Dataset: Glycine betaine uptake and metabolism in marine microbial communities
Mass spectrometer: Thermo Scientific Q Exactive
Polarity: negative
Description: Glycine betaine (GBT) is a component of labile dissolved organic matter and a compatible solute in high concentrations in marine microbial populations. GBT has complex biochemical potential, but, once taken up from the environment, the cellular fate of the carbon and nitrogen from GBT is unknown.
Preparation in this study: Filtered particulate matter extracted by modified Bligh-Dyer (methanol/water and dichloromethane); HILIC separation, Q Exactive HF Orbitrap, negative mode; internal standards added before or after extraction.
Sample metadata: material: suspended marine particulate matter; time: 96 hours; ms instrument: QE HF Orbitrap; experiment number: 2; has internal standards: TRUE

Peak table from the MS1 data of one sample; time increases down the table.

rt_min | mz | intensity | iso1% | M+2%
0.55 | 88.0028 | 1.2e5 | - | -
0.55 | 239.1399 | 1.1e5 | - | -
0.57 | 60.8696 | 6.3e5 | - | -
0.59 | 228.1145 | 2.3e5 | - | -
0.60 | 60.9566 | 3.1e5 | - | -
0.62 | 87.0076 | 1.6e5 | - | -
0.62 | 146.9650 | 1.2e5 | - | -
0.63 | 61.0048 | 2.6e5 | - | -
0.63 | 281.2488 | 1.1e5 | - | -
0.63 | 89.0233 | 1.0e5 | - | -
0.65 | 72.9919 | 1.4e5 | - | -
0.65 | 143.9146 | 1.1e5 | - | -
0.67 | 336.3276 | 1.2e5 | - | -
0.68 | 115.0026 | 1.3e5 | - | -
0.70 | 121.0508 | 8.2e5 | - | -
0.70 | 163.0617 | 6.7e5 | - | -
0.70 | 133.0510 | 5.5e5 | - | -
0.70 | 123.0553 | 5.3e5 | - | -
0.70 | 159.0668 | 5.1e5 | - | -
0.70 | 122.0349 | 3.2e5 | - | -
0.70 | 146.0715 | 3.1e5 | - | -
0.70 | 116.0243 | 3.0e5 | - | -
0.70 | 177.0775 | 2.8e5 | - | -
0.70 | 135.0666 | 2.7e5 | - | -
0.70 | 225.0892 | 2.5e5 | - | -
0.70 | 162.0777 | 1.8e5 | - | -
0.70 | 185.0825 | 1.6e5 | - | -
0.71 | 128.0343 | 1.3e5 | - | -
0.73 | 60.9784 | 2.5e5 | - | -
0.73 | 97.0396 | 1.2e5 | - | -
0.73 | 157.0116 | 1.1e5 | - | -
0.74 | 120.0556 | 8.1e5 | - | -
0.74 | 105.0447 | 6.6e5 | - | -
0.74 | 131.0354 | 6.2e5 | - | -
0.74 | 93.0082 | 2.6e5 | - | -
0.74 | 228.1082 | 2.1e5 | - | -
0.74 | 175.0620 | 1.9e5 | - | -
0.76 | 118.0400 | 6.7e5 | - | -
0.78 | 118.9318 | 1.5e5 | - | -
0.78 | 227.2015 | 1.4e5 | - | -
0.79 | 112.9845 | 1.5e5 | - | -
0.81 | 129.0911 | 1.4e5 | - | -
0.84 | 61.0173 | 4.0e5 | - | -
0.88 | 141.0005 | 1.4e5 | - | -
0.88 | 96.9589 | 8.7e4 | - | -
0.92 | 61.0169 | 6.5e5 | - | -
0.92 | 214.0802 | 2.3e5 | - | -
0.92 | 228.1020 | 2.1e5 | - | -
0.94 | 60.8696 | 7.7e5 | - | -
0.95 | 120.0555 | 7.9e5 | - | -
0.95 | 110.0348 | 3.6e5 | - | -
0.95 | 65.9972 | 1.9e5 | - | -
0.95 | 115.0390 | 1.3e5 | - | -
0.97 | 61.0268 | 2.7e5 | - | -
0.99 | 239.1398 | 1.4e5 | - | -
0.99 | 95.9790 | 1.1e5 | - | -
1.00 | 228.0963 | 1.9e5 | - | -
1.00 | 88.0028 | 1.3e5 | - | -
1.00 | 165.0185 | 1.2e5 | - | -
1.02 | 198.0781 | 6.9e5 | - | -
1.02 | 134.0350 | 5.7e5 | - | -
1.02 | 150.0664 | 5.4e5 | - | -
1.02 | 177.0776 | 5.3e5 | - | -
1.02 | 144.0558 | 5.2e5 | - | -
1.02 | 172.0621 | 4.9e5 | - | -
1.02 | 175.0619 | 4.8e5 | - | -
1.02 | 213.0886 | 4.5e5 | - | -
1.02 | 173.0825 | 4.3e5 | - | -
1.02 | 162.0777 | 4.0e5 | - | -
1.02 | 146.0714 | 3.9e5 | - | -
1.02 | 189.0777 | 3.8e5 | - | -
1.02 | 90.0085 | 3.6e5 | - | -
1.02 | 185.0827 | 3.6e5 | - | -
1.02 | 200.0937 | 3.5e5 | - | -
1.02 | 225.0892 | 3.4e5 | - | -
1.02 | 216.0888 | 3.4e5 | - | -
1.02 | 119.0604 | 3.3e5 | - | -
1.02 | 190.0729 | 3.3e5 | - | -
1.02 | 187.0619 | 3.3e5 | - | -
1.02 | 116.0244 | 2.8e5 | - | -
1.02 | 203.0932 | 2.7e5 | - | -
1.02 | 161.0825 | 2.6e5 | - | -
1.02 | 89.0133 | 2.6e5 | - | -
1.02 | 135.0666 | 2.5e5 | - | -
1.02 | 133.0397 | 2.3e5 | - | -
1.02 | 173.0461 | 2.0e5 | - | -
1.02 | 237.0893 | 1.7e5 | - | -
1.02 | 211.0734 | 1.1e5 | - | -
1.04 | 134.8936 | 4.3e5 | - | -
1.04 | 256.2364 | 3.2e5 | - | -
1.04 | 63.9995 | 1.8e5 | - | -
1.07 | 239.1053 | 1.7e5 | - | -
1.10 | 148.0507 | 6.1e5 | - | -
1.10 | 92.0242 | 5.8e5 | - | -
1.10 | 162.0665 | 3.7e5 | - | -
1.10 | 177.0775 | 3.2e5 | - | -
1.10 | 149.0460 | 2.6e5 | - | -
1.10 | 134.0715 | 2.6e5 | - | -
1.10 | 121.0397 | 2.3e5 | - | -
1.11 | 61.0103 | 1.6e5 | - | -
1.11 | 74.0235 | 1.5e5 | - | -
1.13 | 164.0345 | 1.8e5 | - | -
1.13 | 146.9651 | 1.5e5 | - | -
1.15 | 141.0005 | 1.1e5 | - | -
1.15 | 239.1402 | 1.0e5 | - | -
1.16 | 61.0017 | 5.1e5 | - | -
1.16 | 102.0549 | 1.0e5 | - | -
1.18 | 60.9789 | 2.6e5 | - | -
1.19 | 92.0494 | 1.6e5 | - | -
1.19 | 281.2489 | 1.3e5 | - | -
1.21 | 158.0074 | 4.6e5 | - | -
1.21 | 61.0172 | 4.0e5 | - | -
1.21 | 61.0037 | 3.0e5 | - | -
1.21 | 61.9983 | 2.2e5 | - | -
1.21 | 60.9781 | 2.0e5 | - | -
1.21 | 61.0056 | 1.9e5 | - | -
1.23 | 121.0509 | 6.7e5 | - | -
1.23 | 136.0506 | 6.5e5 | - | -
1.23 | 81.0446 | 6.5e5 | - | -
1.23 | 148.0507 | 6.4e5 | - | -
1.23 | 82.0286 | 5.9e5 | - | -
1.23 | 68.0130 | 5.7e5 | - | -
1.23 | 111.0553 | 5.2e5 | - | -
1.23 | 134.0350 | 4.8e5 | - | -
1.23 | 124.0506 | 4.6e5 | - | -
1.23 | 107.0240 | 3.3e5 | - | -
1.23 | 97.0395 | 2.4e5 | - | -
1.23 | 172.0622 | 2.4e5 | - | -
1.23 | 114.0185 | 2.1e5 | - | -
1.23 | 135.0666 | 1.8e5 | - | -
1.23 | 111.0188 | 1.5e5 | - | -
1.23 | 112.9845 | 9.7e4 | - | -
1.23 | 96.9588 | 9.6e4 | - | -
1.24 | 112.9981 | 1.7e5 | - | -
1.26 | 90.9701 | 1.0e5 | - | -
1.26 | 294.9037 | 9.2e4 | - | -
1.29 | 228.0895 | 2.3e5 | - | -
1.29 | 214.0768 | 1.0e5 | - | -
1.29 | 80.9156 | 8.8e4 | - | -
1.30 | 61.0269 | 3.1e5 | - | -
1.30 | 74.9926 | 1.5e5 | - | -
1.30 | 180.9572 | 1.3e5 | - | -
1.32 | 60.9573 | 2.6e5 | - | -
1.32 | 188.9388 | 2.3e5 | - | -
1.32 | 61.9985 | 1.9e5 | - | -
1.32 | 146.9651 | 1.7e5 | - | -
1.34 | 60.8696 | 7.5e5 | - | -
1.34 | 61.0046 | 2.2e5 | - | -
1.35 | 92.0242 | 7.4e5 | - | -
1.35 | 121.0509 | 7.2e5 | - | -
1.35 | 120.0556 | 6.4e5 | - | -
1.35 | 171.0669 | 5.6e5 | - | -
1.35 | 123.0553 | 5.5e5 | - | -
1.35 | 118.0400 | 5.1e5 | - | -
1.35 | 133.0510 | 5.1e5 | - | -
1.35 | 134.0350 | 4.4e5 | - | -
1.35 | 111.0552 | 4.0e5 | - | -
1.35 | 173.0824 | 3.4e5 | - | -
1.35 | 189.0775 | 2.8e5 | - | -
1.35 | 146.0715 | 2.8e5 | - | -
1.35 | 162.0777 | 1.8e5 | - | -
1.35 | 96.0556 | 1.7e5 | - | -
1.35 | 167.0568 | 1.1e5 | - | -
1.37 | 198.0780 | 3.2e5 | - | -
1.37 | 87.0076 | 1.3e5 | - | -
1.43 | 61.0358 | 3.1e5 | - | -
1.43 | 61.0268 | 2.7e5 | - | -
1.45 | 80.0105 | 2.3e5 | - | -
1.45 | 129.0911 | 1.8e5 | - | -
1.45 | 325.1845 | 1.3e5 | - | -
1.46 | 122.9664 | 1.3e5 | - | -
1.46 | 125.0346 | 1.1e5 | - | -
1.48 | 82.0399 | 7.4e5 | - | -
1.48 | 60.9567 | 3.0e5 | - | -
1.48 | 95.0239 | 1.7e5 | - | -
1.48 | 61.9914 | 1.5e5 | - | -
1.49 | 115.0390 | 1.0e5 | - | -
1.51 | 121.0508 | 4.4e5 | - | -
1.53 | 60.9666 | 8.1e5 | - | -
1.53 | 61.0174 | 4.1e5 | - | -
1.53 | 228.0814 | 1.9e5 | - | -
1.53 | 61.0097 | 1.7e5 | - | -
1.54 | 336.3278 | 1.0e5 | - | -
1.57 | 61.0014 | 8.4e5 | - | -
1.57 | 239.1400 | 1.5e5 | - | -
1.57 | 141.0005 | 1.3e5 | - | -
1.57 | 87.0076 | 1.1e5 | - | -
1.59 | 228.0776 | 2.2e5 | - | -
1.61 | 61.0270 | 3.3e5 | - | -
1.62 | 227.2015 | 1.3e5 | - | -
1.66 | 163.0617 | 8.4e5 | - | -
1.66 | 136.0506 | 7.6e5 | - | -
1.66 | 120.0556 | 7.6e5 | - | -
1.66 | 68.0130 | 7.3e5 | - | -
1.66 | 171.0668 | 6.6e5 | - | -
1.66 | 157.0512 | 6.3e5 | - | -
1.66 | 159.0669 | 6.3e5 | - | -
1.66 | 133.0510 | 5.8e5 | - | -
1.66 | 186.0780 | 5.6e5 | - | -
1.66 | 123.0553 | 5.6e5 | - | -
